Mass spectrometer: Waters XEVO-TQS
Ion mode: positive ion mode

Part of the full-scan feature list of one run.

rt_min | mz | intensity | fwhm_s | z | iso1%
0.32 | 430.201 | 8.4e6 | 16 | - | -
1.16 | 388.784 | 1.0e7 | 60 | - | -
1.21 | 335.140 | 9.5e6 | 38 | - | -
1.21 | 430.073 | 7.5e6 | 13 | - | -
1.27 | 334.884 | 1.1e7 | 44 | - | -
1.27 | 157.807 | 1.0e7 | 38 | - | -
1.27 | 610.585 | 9.8e6 | 41 | - | -
1.32 | 611.097 | 9.2e6 | 41 | - | -
1.37 | 181.303 | 9.9e6 | 44 | - | -
1.37 | 611.161 | 8.9e6 | 38 | - | -
1.37 | 686.883 | 8.1e6 | 25 | - | -
1.37 | 124.259 | 7.9e6 | 32 | - | -
1.42 | 611.033 | 1.1e7 | 47 | - | -
1.42 | 124.067 | 9.8e6 | 41 | - | -
1.42 | 571.475 | 8.4e6 | 22 | - | -
1.42 | 611.417 | 8.0e6 | 25 | - | -
1.42 | 758.379 | 7.7e6 | 28 | - | -
1.42 | 571.411 | 7.5e6 | 32 | - | -
1.48 | 180.599 | 1.1e7 | 32 | - | -
1.48 | 571.539 | 7.8e6 | 19 | - | -
1.53 | 123.811 | 9.4e6 | 25 | - | -
1.53 | 402.676 | 9.2e6 | 25 | - | -
1.58 | 401.779 | 9.3e6 | 44 | - | -
1.58 | 571.347 | 8.4e6 | 44 | - | -
1.69 | 610.521 | 9.7e6 | 44 | - | -
1.74 | 430.137 | 8.6e6 | 28 | - | -
1.74 | 408.309 | 8.1e6 | 25 | - | -
1.74 | 430.457 | 7.6e6 | 25 | - | -
1.79 | 430.393 | 8.2e6 | 32 | - | -
1.85 | 710.054 | 1.2e7 | 44 | - | -
1.85 | 363.307 | 8.8e6 | 41 | - | -
1.90 | 542.094 | 9.9e6 | 54 | - | -
1.95 | 621.978 | 9.5e6 | 28 | - | -
2.00 | 622.106 | 1.1e7 | 41 | - | -
2.00 | 578.324 | 1.1e7 | 25 | - | -
2.00 | 686.243 | 1.1e7 | 89 | - | -
2.00 | 534.285 | 1.1e7 | 32 | - | -
2.00 | 622.298 | 1.1e7 | 32 | - | -
2.00 | 621.850 | 1.0e7 | 28 | - | -
2.00 | 831.986 | 1.0e7 | 44 | - | -
2.00 | 622.234 | 1.0e7 | 32 | - | -
2.00 | 533.837 | 1.0e7 | 22 | - | -
2.00 | 621.914 | 9.6e6 | 25 | - | -
2.00 | 534.029 | 8.7e6 | 25 | - | -
2.00 | 666.080 | 8.1e6 | 28 | - | -
2.00 | 686.435 | 7.9e6 | 41 | - | -
2.06 | 760.363 | 1.1e7 | 44 | - | -
2.06 | 685.539 | 1.1e7 | 127 | - | -
2.06 | 622.042 | 1.1e7 | 25 | - | -
2.06 | 832.114 | 9.8e6 | 38 | - | -
2.06 | 831.666 | 9.5e6 | 51 | - | -
2.06 | 666.016 | 9.4e6 | 28 | - | -
2.06 | 832.562 | 8.2e6 | 57 | - | -
2.11 | 831.794 | 1.1e7 | 47 | - | -
2.11 | 831.730 | 1.0e7 | 38 | - | -
2.11 | 832.818 | 9.3e6 | 35 | - | -
2.11 | 832.434 | 8.5e6 | 35 | - | -
2.11 | 622.490 | 8.4e6 | 38 | - | -
2.11 | 666.400 | 8.1e6 | 25 | - | -
2.11 | 489.797 | 7.8e6 | 28 | - | -
2.16 | 305.692 | 9.4e6 | 47 | - | -
2.16 | 761.003 | 9.1e6 | 35 | - | -
2.16 | 686.307 | 9.0e6 | 95 | - | -
2.16 | 665.888 | 8.9e6 | 22 | - | -
2.16 | 686.627 | 8.1e6 | 32 | - | -
2.21 | 831.602 | 1.0e7 | 51 | - | -
2.21 | 578.388 | 9.7e6 | 35 | - | -
2.21 | 325.857 | 9.1e6 | 25 | - | -
2.21 | 686.371 | 8.7e6 | 32 | - | -
2.21 | 760.811 | 8.0e6 | 44 | - | -
2.21 | 389.425 | 6.6e6 | 19 | - | -
2.27 | 683.426 | 1.2e7 | 95 | - | -
2.27 | 578.132 | 1.1e7 | 38 | - | -
2.27 | 622.426 | 9.2e6 | 25 | - | -
2.27 | 666.144 | 8.5e6 | 32 | - | -
2.27 | 334.884 | 7.1e6 | 25 | - | -
2.27 | 490.437 | 7.0e6 | 13 | - | -
2.37 | 760.299 | 1.2e7 | 47 | - | -
2.37 | 760.427 | 1.1e7 | 47 | - | -
2.37 | 761.067 | 8.0e6 | 32 | - | -
2.37 | 833.138 | 6.8e6 | 16 | - | -
2.64 | 760.491 | 1.0e7 | 41 | - | -
2.69 | 118.049 | 1.1e7 | 25 | - | -
2.69 | 666.400 | 9.4e6 | 32 | - | -
2.69 | 832.498 | 8.5e6 | 41 | - | -
2.69 | 117.921 | 7.8e6 | 44 | - | -
2.69 | 389.040 | 7.5e6 | 28 | - | -
2.74 | 569.939 | 1.0e7 | 51 | - | -
2.74 | 485.700 | 9.4e6 | 76 | - | -
2.74 | 326.626 | 8.8e6 | 57 | - | -
2.74 | 621.850 | 8.6e6 | 25 | - | -
2.74 | 388.848 | 7.2e6 | 41 | - | -
2.79 | 570.899 | 7.2e6 | 22 | - | -
2.85 | 709.733 | 9.3e6 | 25 | - | -
2.85 | 389.104 | 7.7e6 | 54 | - | -
2.85 | 542.606 | 7.6e6 | 41 | - | -
2.85 | 542.222 | 7.2e6 | 19 | - | -
2.90 | 118.113 | 9.5e6 | 63 | - | -
2.90 | 570.771 | 9.2e6 | 47 | - | -
2.90 | 542.414 | 9.0e6 | 44 | - | -
2.90 | 570.835 | 7.2e6 | 13 | - | -
2.95 | 118.177 | 9.5e6 | 63 | - | -
2.95 | 542.542 | 8.0e6 | 28 | - | -
3.01 | 621.786 | 9.1e6 | 41 | - | -
3.11 | 164.722 | 9.6e6 | 35 | - | -
3.22 | 165.170 | 1.1e7 | 41 | - | -
3.22 | 490.373 | 1.0e7 | 51 | - | -
3.22 | 334.820 | 9.7e6 | 73 | - | -
3.22 | 401.779 | 8.7e6 | 73 | - | -
3.22 | 489.733 | 6.9e6 | 35 | - | -
3.27 | 180.599 | 1.1e7 | 32 | - | -
3.27 | 123.619 | 9.4e6 | 25 | - | -
3.27 | 165.234 | 9.2e6 | 32 | - | -
3.27 | 164.658 | 8.6e6 | 28 | - | -
3.32 | 124.259 | 1.2e7 | 51 | - | -
3.32 | 165.042 | 1.1e7 | 44 | - | -
3.32 | 181.303 | 1.1e7 | 25 | - | -
3.32 | 164.978 | 1.1e7 | 38 | - | -
3.32 | 164.850 | 1.0e7 | 41 | - | -
3.37 | 123.747 | 1.1e7 | 47 | - | -
3.37 | 124.323 | 1.1e7 | 28 | - | -
3.37 | 164.786 | 1.0e7 | 41 | - | -
3.37 | 123.683 | 9.7e6 | 32 | - | -
3.43 | 118.049 | 1.0e7 | 13 | - | -
3.43 | 117.985 | 1.0e7 | 51 | - | -
3.53 | 834.034 | 1.2e7 | 35 | - | -
3.53 | 832.498 | 1.1e7 | 41 | - | -
3.53 | 832.434 | 1.1e7 | 57 | - | -
3.53 | 833.010 | 1.1e7 | 51 | - | -
3.53 | 666.080 | 1.1e7 | 92 | - | -
3.53 | 149.676 | 1.0e7 | 38 | - | -
3.53 | 833.586 | 1.0e7 | 28 | - | -
3.53 | 446.205 | 9.6e6 | 54 | - | -
3.53 | 833.522 | 9.5e6 | 28 | - | -
3.53 | 267.858 | 8.9e6 | 51 | - | -
3.59 | 710.054 | 1.2e7 | 123 | - | -
3.59 | 832.242 | 1.2e7 | 35 | - | -
3.59 | 832.818 | 1.2e7 | 44 | - | -
3.59 | 831.474 | 1.1e7 | 38 | - | -
3.59 | 710.310 | 1.1e7 | 92 | - | -
3.59 | 832.754 | 1.1e7 | 47 | - | -
3.59 | 709.862 | 1.1e7 | 92 | - | -
3.59 | 832.562 | 1.1e7 | 25 | - | -
3.59 | 666.400 | 1.1e7 | 47 | - | -
3.59 | 666.336 | 1.1e7 | 92 | - | -
3.59 | 833.778 | 1.1e7 | 32 | - | -
3.59 | 622.490 | 1.1e7 | 60 | - | -
3.59 | 577.748 | 1.1e7 | 38 | - | -
3.59 | 760.363 | 1.0e7 | 41 | - | -
3.59 | 833.650 | 1.0e7 | 28 | - | -
3.59 | 833.266 | 9.6e6 | 38 | - | -
3.59 | 710.438 | 9.5e6 | 92 | - | -
3.64 | 610.201 | 1.1e7 | 19 | - | -
3.64 | 665.888 | 1.1e7 | 92 | - | -
3.64 | 489.861 | 1.1e7 | 92 | - | -
3.64 | 666.016 | 1.1e7 | 92 | - | -
3.64 | 489.797 | 1.0e7 | 89 | - | -
3.64 | 610.329 | 9.8e6 | 19 | - | -
3.64 | 709.733 | 9.7e6 | 54 | - | -
3.64 | 446.333 | 9.6e6 | 32 | - | -
3.64 | 621.722 | 9.2e6 | 76 | - | -
3.64 | 760.875 | 9.0e6 | 25 | - | -
3.64 | 446.141 | 8.7e6 | 60 | - | -
3.69 | 490.437 | 1.1e7 | 38 | - | -
3.69 | 489.925 | 1.1e7 | 98 | - | -
3.69 | 609.561 | 9.9e6 | 19 | - | -
3.69 | 760.491 | 9.7e6 | 25 | - | -
3.69 | 621.786 | 9.6e6 | 41 | - | -
3.69 | 760.555 | 9.3e6 | 13 | - | -
3.69 | 760.683 | 9.3e6 | 41 | - | -
3.74 | 490.053 | 1.1e7 | 101 | - | -
3.74 | 665.952 | 1.0e7 | 89 | - | -
3.80 | 388.720 | 9.3e6 | 60 | - | -
3.80 | 387.760 | 9.1e6 | 66 | - | -
3.95 | 239.754 | 7.5e6 | 51 | - | -
3.95 | 570.771 | 7.2e6 | 19 | - | -
3.95 | 798.639 | 6.9e6 | 16 | - | -
3.95 | 542.350 | 6.3e6 | 19 | - | -
4.01 | 798.511 | 8.3e6 | 13 | - | -
4.01 | 542.286 | 6.7e6 | 16 | - | -
4.01 | 584.469 | 6.2e6 | 16 | - | -
4.06 | 798.447 | 6.6e6 | 16 | - | -
4.06 | 542.158 | 5.7e6 | 16 | - | -
4.11 | 124.323 | 1.1e7 | 41 | - | -
4.11 | 430.201 | 5.8e6 | 16 | - | -
4.17 | 542.222 | 5.9e6 | 38 | - | -
4.27 | 554.960 | 1.1e7 | 16 | - | -
4.27 | 687.011 | 1.1e7 | 13 | - | -
4.27 | 555.088 | 1.0e7 | 13 | - | -
4.27 | 687.267 | 9.3e6 | 13 | - | -
4.27 | 686.755 | 8.7e6 | 16 | - | -
4.27 | 686.883 | 8.5e6 | 19 | - | -
4.32 | 460.608 | 7.8e6 | 54 | - | -
4.38 | 181.303 | 1.2e7 | 41 | - | -
4.38 | 164.593 | 9.5e6 | 41 | - | -
4.43 | 123.619 | 1.1e7 | 38 | - | -
4.43 | 165.298 | 1.0e7 | 41 | - | -
4.43 | 140.393 | 9.5e6 | 35 | - | -
4.43 | 516.810 | 8.1e6 | 28 | - | -
4.48 | 180.535 | 1.1e7 | 41 | - | -
